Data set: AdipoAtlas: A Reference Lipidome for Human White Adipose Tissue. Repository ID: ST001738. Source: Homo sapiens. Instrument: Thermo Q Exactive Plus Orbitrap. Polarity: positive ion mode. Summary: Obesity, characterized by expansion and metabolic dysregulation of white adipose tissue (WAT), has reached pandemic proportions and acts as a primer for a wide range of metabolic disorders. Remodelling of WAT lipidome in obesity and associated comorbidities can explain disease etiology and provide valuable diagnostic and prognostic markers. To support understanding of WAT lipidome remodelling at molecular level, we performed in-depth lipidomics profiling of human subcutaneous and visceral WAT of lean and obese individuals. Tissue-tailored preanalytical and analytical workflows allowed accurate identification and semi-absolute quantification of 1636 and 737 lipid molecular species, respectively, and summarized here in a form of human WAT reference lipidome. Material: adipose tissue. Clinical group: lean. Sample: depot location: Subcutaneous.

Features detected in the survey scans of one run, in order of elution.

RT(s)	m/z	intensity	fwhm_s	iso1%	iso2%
2493	177.055	2.1e6	10	-	-
2494	158.027	2.5e7	9	-	-
2494	103.956	5.5e6	5	-	-
2494	212.074	2.1e6	17	-	-
2496	144.982	2.3e7	11	-	-
2496	146.980	1.0e7	18	5	-
2496	105.954	2.5e6	10	4	-
2496	125.986	2.1e6	3	-	-
2497	214.084	2.2e6	13	-	-
2500	141.000	8.0e6	8	-	-
2500	103.956	5.5e6	4	-	-
2501	125.986	1.8e6	2	-	-
2502	118.087	1.9e6	47	-	-
2503	103.956	5.4e6	7	-	-
2503	105.954	2.5e6	6	-	-
2503	149.023	3.5e6	7	-	-
2503	177.055	2.3e6	7	-	-
2506	199.189	1.9e6	8	8	-
2507	158.027	2.6e7	2	-	-
2507	149.023	3.5e6	10	-	-
2508	105.954	2.5e6	4	-	-
2510	103.956	5.6e6	4	-	-
2511	158.027	2.6e7	5	-	-
2511	105.954	2.8e6	6	-	-
2511	214.084	2.3e6	11	-	-
2512	199.189	1.9e6	3	8	-
2512	103.956	5.4e6	5	-	-
2513	145.017	2.7e6	52	-	-
2513	125.986	2.0e6	12	-	-
2513	100.076	4.2e6	20	-	-
2513	199.189	2.0e6	2	8	-
2514	118.087	1.7e6	5	-	-
2519	144.982	2.0e7	2	-	-
2519	198.185	1.5e7	21	-	-
2519	149.023	3.4e6	8	-	-
2519	164.013	3.0e6	37	-	-
2519	214.085	2.2e6	14	-	-
2520	118.087	1.7e6	27	-	-
2521	105.954	2.7e6	6	-	-
2521	214.085	2.2e6	11	-	-
2521	144.982	2.3e7	4	-	-
2522	158.027	2.6e7	13	-	-
2522	146.980	1.0e7	14	-	-
2523	216.085	1.4e7	50	-	-
2523	146.980	9.3e6	3	-	-
2525	144.982	2.1e7	3	-	-
2525	214.084	2.1e6	11	-	-
2527	141.000	7.9e6	30	-	-
2527	177.055	2.2e6	10	-	-
2527	144.982	2.1e7	4	-	-
2527	125.986	2.0e6	12	-	-
2528	103.956	5.6e6	4	-	-
2528	158.027	2.4e7	3	-	-
2528	146.980	1.1e7	6	-	-
2529	214.095	2.5e6	56	-	-
2529	149.023	3.4e6	5	-	-
2530	100.076	4.0e6	5	-	-
2530	177.055	2.2e6	5	-	-
2530	125.986	2.1e6	18	-	-
2532	146.980	9.9e6	5	-	-
2532	149.023	3.1e6	3	-	-
2532	214.084	2.2e6	9	-	-
2533	103.956	5.6e6	4	-	-
2534	144.982	2.1e7	7	-	-
2536	214.095	2.1e6	7	-	-
2539	198.185	1.5e7	64	-	-
2540	144.982	2.2e7	3	-	-
2540	100.076	4.1e6	8	-	-
2540	212.074	2.3e6	89	-	-
2541	105.954	2.6e6	12	-	-
2541	214.095	2.1e6	22	-	-
2541	103.956	6.0e6	7	-	-
2542	158.027	2.6e7	7	-	-
2542	141.000	7.7e6	9	-	-
2542	149.023	3.4e6	9	-	-
2542	214.085	2.3e6	15	-	-
2542	100.076	4.2e6	18	-	-
2543	146.980	1.0e7	11	-	-
2543	159.011	2.5e6	67	-	-
2544	145.017	2.5e6	16	-	-
2544	177.055	2.2e6	16	-	-
2546	158.027	2.5e7	5	-	-
2547	144.982	2.3e7	7	-	-
2547	199.189	2.1e6	23	-	-
2547	159.030	1.8e6	29	-	-
2548	149.023	3.4e6	13	-	-
2549	158.027	2.6e7	7	-	-
2549	105.954	2.9e6	16	-	-
2550	141.000	8.2e6	21	-	-
2550	103.956	6.2e6	10	-	-
2551	146.980	1.0e7	7	-	-
2551	145.017	2.6e6	6	-	-
2553	214.084	2.6e6	12	-	-
2554	125.986	1.8e6	5	-	-
2555	177.055	2.1e6	5	-	-
2555	159.011	1.9e6	4	-	-
2556	103.956	6.1e6	4	-	-
2557	146.980	1.0e7	6	-	-
2557	103.132	8.7e6	9	-	-
2557	125.986	1.9e6	3	-	-
